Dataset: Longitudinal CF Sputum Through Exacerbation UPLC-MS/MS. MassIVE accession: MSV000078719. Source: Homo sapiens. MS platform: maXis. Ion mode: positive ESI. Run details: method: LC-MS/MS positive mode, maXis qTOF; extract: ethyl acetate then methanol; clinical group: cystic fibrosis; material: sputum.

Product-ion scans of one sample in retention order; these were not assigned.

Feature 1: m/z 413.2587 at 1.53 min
80.093:46 144.065:43 187.104:43 238.061:45 249.120:48 323.226:61 331.105:45 341.231:100 344.188:45 411.323:46

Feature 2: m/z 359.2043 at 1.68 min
118.881:57 129.101:100 160.089:55 209.113:59 250.085:66 254.070:72 260.094:61 270.178:57 301.140:56 315.193:71

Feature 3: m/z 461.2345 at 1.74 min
75.901:49 156.952:41 173.133:48 213.082:71 228.105:42 252.108:58 287.965:43 313.039:43 342.228:100 367.110:60

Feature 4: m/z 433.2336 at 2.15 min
98.090:53 159.111:100 173.086:63 203.100:60 210.054:49 221.136:50 243.127:50 337.652:52 383.205:58 413.272:54

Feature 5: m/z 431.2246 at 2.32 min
158.020:62 166.053:61 173.094:93 212.144:63 215.144:62 229.119:100 265.120:95 355.145:64 364.311:73 403.143:80

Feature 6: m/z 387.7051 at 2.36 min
129.104:100 143.076:30 173.090:44 183.145:37 195.071:41 211.108:31 213.225:31 244.162:35 279.340:35 317.219:35

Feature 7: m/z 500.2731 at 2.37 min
127.096:27 129.102:100 136.058:25 187.109:30 243.133:52 290.128:29 291.354:25 315.387:25 349.117:25 369.175:25

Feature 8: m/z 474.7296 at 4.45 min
165.070:24 245.274:23 346.655:38 361.154:42 417.976:26 418.178:95 418.683:71 419.183:46 466.725:30 474.723:100

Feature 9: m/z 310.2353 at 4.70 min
110.069:55 133.098:70 150.126:76 161.099:100 167.033:53 168.091:54 197.971:72 205.020:54 216.014:52 229.028:60

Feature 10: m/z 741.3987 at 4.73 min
215.138:100 303.703:63 320.141:58 358.180:58 379.256:60 414.252:73 437.192:85 534.754:71 554.162:65 621.361:69

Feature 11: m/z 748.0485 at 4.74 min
179.026:40 233.140:36 236.104:40 437.192:100 588.255:42 605.537:35 639.242:44 657.060:36 666.366:48 745.257:36

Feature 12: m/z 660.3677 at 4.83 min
173.126:40 261.118:36 383.723:38 406.204:36 437.193:100 546.835:36 567.932:36 595.154:37 631.751:37 657.384:48

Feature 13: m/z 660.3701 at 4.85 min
155.099:79 187.150:77 229.150:67 249.117:64 250.173:71 345.233:70 395.338:67 437.194:100 601.083:71 611.146:70

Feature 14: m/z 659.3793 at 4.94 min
76.878:35 143.078:34 145.069:35 229.148:51 395.184:36 418.229:35 437.191:100 464.729:43 483.918:35 493.273:41

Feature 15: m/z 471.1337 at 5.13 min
97.995:47 104.108:54 121.972:60 179.048:52 184.076:100 208.104:63 209.075:48 216.912:50 242.943:50 318.957:53

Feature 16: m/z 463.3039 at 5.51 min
112.997:31 156.070:30 264.268:30 282.274:50 287.052:31 292.298:94 293.909:35 310.312:51 419.253:42 463.298:100

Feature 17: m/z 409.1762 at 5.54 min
95.090:60 110.074:55 134.087:53 217.076:51 217.129:54 269.267:57 316.200:56 339.226:100 341.982:52 354.313:53

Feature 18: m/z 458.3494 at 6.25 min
180.124:28 230.136:48 231.136:39 286.118:28 286.200:64 287.193:52 342.259:100 343.258:68 417.236:28 458.344:53

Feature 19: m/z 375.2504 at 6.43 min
79.901:86 136.110:72 143.052:71 262.099:70 284.100:71 295.196:72 307.110:68 311.313:72 357.160:78 375.246:100

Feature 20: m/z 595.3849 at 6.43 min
184.067:42 207.998:18 263.050:18 319.211:18 349.653:18 477.338:19 513.198:19 514.754:20 592.305:29 595.386:100

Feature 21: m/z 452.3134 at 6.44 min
174.150:56 233.009:50 280.297:85 281.300:90 298.318:54 313.268:100 339.203:50 370.261:55 388.060:52 423.464:57

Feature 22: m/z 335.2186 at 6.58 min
133.032:13 155.079:13 165.137:15 190.889:15 201.953:14 207.010:13 224.124:100 225.134:33 240.274:12 303.212:15

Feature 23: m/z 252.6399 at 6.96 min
101.102:27 118.921:50 136.930:100 151.124:31 175.023:28 192.956:28 212.132:31 214.989:30 241.189:26 248.045:27

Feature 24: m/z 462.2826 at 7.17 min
181.121:46 202.122:48 208.131:79 226.141:50 294.310:79 344.186:51 350.153:58 402.258:55 460.260:74 462.289:100

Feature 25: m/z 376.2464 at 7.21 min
97.068:73 111.115:43 136.112:100 143.085:40 147.115:40 162.951:47 164.111:39 188.017:45 313.204:38 337.208:62

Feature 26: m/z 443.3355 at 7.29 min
78.885:27 120.883:26 181.025:24 181.050:24 265.245:27 302.218:30 374.799:29 400.400:24 441.814:31 443.331:100

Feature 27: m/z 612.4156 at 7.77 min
186.120:49 233.140:43 327.222:58 364.217:48 467.293:43 479.152:45 485.262:52 485.823:59 602.845:45 612.414:100

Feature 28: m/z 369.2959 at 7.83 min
80.048:24 93.070:32 124.123:19 142.881:21 199.047:23 260.955:23 268.250:23 289.006:21 339.218:26 369.291:100

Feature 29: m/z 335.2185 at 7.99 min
55.913:26 111.027:28 158.048:26 162.961:26 168.029:100 169.036:24 172.062:23 219.088:23 224.125:48 263.263:23

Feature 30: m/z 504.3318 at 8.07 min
141.129:28 179.066:43 208.128:28 236.125:50 330.166:31 332.175:55 392.201:44 444.304:53 502.311:36 504.325:100

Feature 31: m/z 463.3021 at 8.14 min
121.104:30 136.930:31 147.112:32 173.993:32 225.040:30 250.135:57 269.809:30 351.171:62 408.291:32 463.300:100

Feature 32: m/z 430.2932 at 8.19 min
162.948:29 166.053:28 199.098:27 209.136:27 235.246:30 318.165:27 327.111:27 406.360:27 428.334:35 430.297:100

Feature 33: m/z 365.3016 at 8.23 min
135.169:93 143.967:70 147.115:70 171.995:80 179.107:67 220.838:83 242.046:100 242.074:69 291.331:71 350.949:74

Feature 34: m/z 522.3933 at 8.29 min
264.118:65 336.122:35 337.194:43 350.278:38 350.372:100 351.372:34 411.186:40 448.350:33 519.313:65 520.334:45

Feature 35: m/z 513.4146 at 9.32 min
92.020:3 273.280:3 295.702:3 313.190:3 325.893:3 402.305:3 443.262:4 467.396:3 490.961:3 513.411:100

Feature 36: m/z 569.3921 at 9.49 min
162.796:25 175.043:25 181.085:25 183.059:27 193.043:38 211.056:34 213.074:100 327.143:43 329.165:70 455.237:24

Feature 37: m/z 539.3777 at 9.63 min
263.194:15 299.162:100 300.162:11 301.159:10 313.177:98 314.178:29 536.610:19 537.343:10 537.609:17 539.370:36

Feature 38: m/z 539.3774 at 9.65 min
249.177:8 263.190:5 298.156:6 299.162:100 300.162:12 313.176:84 314.180:25 536.608:12 537.619:6 539.375:22

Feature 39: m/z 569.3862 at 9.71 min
167.789:17 188.835:17 313.177:23 323.294:18 329.169:100 330.169:37 331.164:26 508.400:17 566.604:17 569.378:68

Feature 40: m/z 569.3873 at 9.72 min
64.999:8 96.927:8 237.147:8 263.191:11 283.175:9 284.257:8 313.177:12 329.172:100 330.177:19 569.383:33

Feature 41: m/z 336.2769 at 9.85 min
104.110:23 123.114:20 124.999:21 139.917:26 175.799:21 184.070:100 209.078:22 224.127:21 250.248:40 319.184:25

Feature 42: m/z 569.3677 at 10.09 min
138.083:72 234.003:69 279.170:69 329.152:84 330.161:72 342.849:85 438.121:73 501.807:74 566.381:69 566.630:100

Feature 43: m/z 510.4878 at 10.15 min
140.954:18 178.954:21 224.234:31 236.233:100 237.238:17 254.244:21 255.244:19 264.265:42 413.062:19 508.554:20

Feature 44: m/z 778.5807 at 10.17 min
184.068:100 184.158:28 249.141:47 361.268:68 387.286:77 392.283:34 418.305:47 637.549:33 638.546:33 639.556:26

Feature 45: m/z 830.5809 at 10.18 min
84.121:36 184.073:100 358.306:45 445.327:40 560.352:35 562.845:34 773.527:34 826.552:35 826.684:36 827.633:41

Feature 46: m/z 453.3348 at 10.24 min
102.000:11 117.090:12 187.032:100 187.185:13 188.039:17 243.169:14 297.067:13 307.266:11 381.314:16 422.084:12

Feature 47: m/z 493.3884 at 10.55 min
116.880:23 147.114:18 187.034:18 235.094:17 267.293:20 269.134:57 323.377:18 381.256:86 382.261:32 493.386:100

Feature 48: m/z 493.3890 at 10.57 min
48.965:15 145.120:14 174.905:14 187.032:20 223.127:16 269.132:17 318.174:14 377.693:13 381.259:75 493.382:100

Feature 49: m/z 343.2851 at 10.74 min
94.894:38 184.072:100 235.197:26 240.232:40 256.257:29 264.262:93 301.060:38 324.300:37 341.124:26 341.268:29

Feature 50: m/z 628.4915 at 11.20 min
94.072:19 277.166:15 284.307:15 295.054:15 325.059:18 421.194:15 560.496:100 561.499:65 562.501:16 614.619:26

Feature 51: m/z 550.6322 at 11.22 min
80.919:6 97.105:6 232.060:6 263.193:6 277.968:6 296.330:8 313.177:41 314.176:6 371.099:6 550.626:100

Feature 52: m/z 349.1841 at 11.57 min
77.104:35 80.931:28 121.925:38 125.001:83 129.986:33 166.055:31 184.069:37 225.968:30 264.263:100 349.181:74

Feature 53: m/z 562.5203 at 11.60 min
172.111:67 179.993:68 255.222:67 393.197:58 440.506:67 458.234:83 477.276:75 545.533:58 559.502:66 560.520:100

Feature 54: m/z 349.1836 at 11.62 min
130.091:22 182.965:19 183.970:19 184.072:100 212.147:21 262.126:20 263.160:22 264.276:20 317.198:21 349.183:44

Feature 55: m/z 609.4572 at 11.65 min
177.998:25 234.280:27 238.175:27 239.091:31 313.178:100 355.063:46 356.063:27 357.058:45 369.239:49 607.529:27

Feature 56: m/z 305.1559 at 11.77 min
133.112:49 150.094:51 259.121:46 259.965:53 284.834:46 287.263:49 289.151:46 290.122:51 290.159:45 303.176:100

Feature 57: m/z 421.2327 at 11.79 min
120.145:71 127.006:55 149.024:65 151.090:52 225.022:51 312.146:62 321.146:61 335.208:55 419.165:63 419.277:100

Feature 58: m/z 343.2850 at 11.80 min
50.070:40 66.064:40 72.977:53 151.071:45 184.071:100 208.113:43 264.262:55 283.306:45 296.116:40 341.210:38

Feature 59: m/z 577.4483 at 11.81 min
119.088:58 156.141:57 299.218:64 327.257:70 374.087:64 489.400:90 525.281:60 563.599:58 575.518:78 577.441:100

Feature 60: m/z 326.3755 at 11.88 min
138.063:24 186.219:20 190.032:22 191.862:20 224.118:20 235.893:20 307.210:22 313.152:20 320.654:23 326.374:100

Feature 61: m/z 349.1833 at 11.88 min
137.090:30 138.987:25 166.052:24 184.068:86 239.992:22 256.103:24 264.269:31 292.169:25 332.134:25 349.181:100

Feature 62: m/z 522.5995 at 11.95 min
122.097:12 133.082:12 226.046:12 250.032:12 293.705:23 361.667:16 423.174:12 511.443:12 519.286:12 522.595:100

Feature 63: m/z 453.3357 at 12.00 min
109.107:35 141.127:72 157.079:36 162.093:40 187.033:100 205.040:38 292.121:38 351.223:35 395.155:43 451.211:46

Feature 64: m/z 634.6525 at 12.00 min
172.114:16 175.093:18 184.164:19 268.295:100 283.258:20 286.302:19 616.633:48 617.637:18 632.484:41 634.648:17

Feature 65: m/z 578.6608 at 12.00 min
127.112:20 271.251:14 274.194:16 282.279:15 309.330:14 321.198:14 467.403:22 497.797:14 576.861:15 578.657:100

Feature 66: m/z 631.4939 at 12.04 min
268.295:100 269.301:21 286.303:43 296.293:19 563.451:25 616.632:47 617.645:34 629.352:28 629.484:31 631.488:41

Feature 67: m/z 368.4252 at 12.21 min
142.976:22 155.106:22 185.118:18 195.062:24 259.135:21 265.134:22 324.324:27 325.142:19 348.155:19 368.423:100

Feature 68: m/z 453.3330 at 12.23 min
88.976:42 119.085:39 187.035:100 188.049:77 188.972:50 326.168:52 354.368:43 370.789:41 393.299:44 413.284:41

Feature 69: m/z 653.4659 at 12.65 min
120.992:16 173.151:17 177.107:19 265.265:15 314.193:19 492.520:15 604.039:17 650.539:32 651.603:17 653.468:100

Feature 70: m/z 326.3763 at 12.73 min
129.991:24 186.217:69 215.885:24 219.050:26 244.219:24 251.070:22 282.322:25 291.893:25 298.883:28 326.373:100

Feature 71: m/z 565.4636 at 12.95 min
109.103:26 283.272:23 284.287:31 300.292:23 310.314:24 347.286:45 550.557:45 561.569:22 562.861:26 565.458:100

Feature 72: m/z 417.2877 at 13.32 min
295.190:46 313.196:39 321.203:53 339.215:36 347.184:37 362.251:64 363.256:42 371.261:100 371.753:66 380.267:37

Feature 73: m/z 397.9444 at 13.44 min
109.107:37 121.103:44 167.833:39 184.072:52 256.000:64 269.137:100 313.209:39 321.131:40 325.253:38 379.242:76

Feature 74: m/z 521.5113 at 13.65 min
208.001:50 270.839:49 404.494:74 424.483:56 430.330:52 433.468:50 442.508:53 457.022:67 480.498:100 480.764:77

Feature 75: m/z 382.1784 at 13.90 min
113.978:50 160.987:50 162.880:55 204.886:51 215.033:50 234.755:75 248.226:55 248.935:56 295.192:57 313.208:100
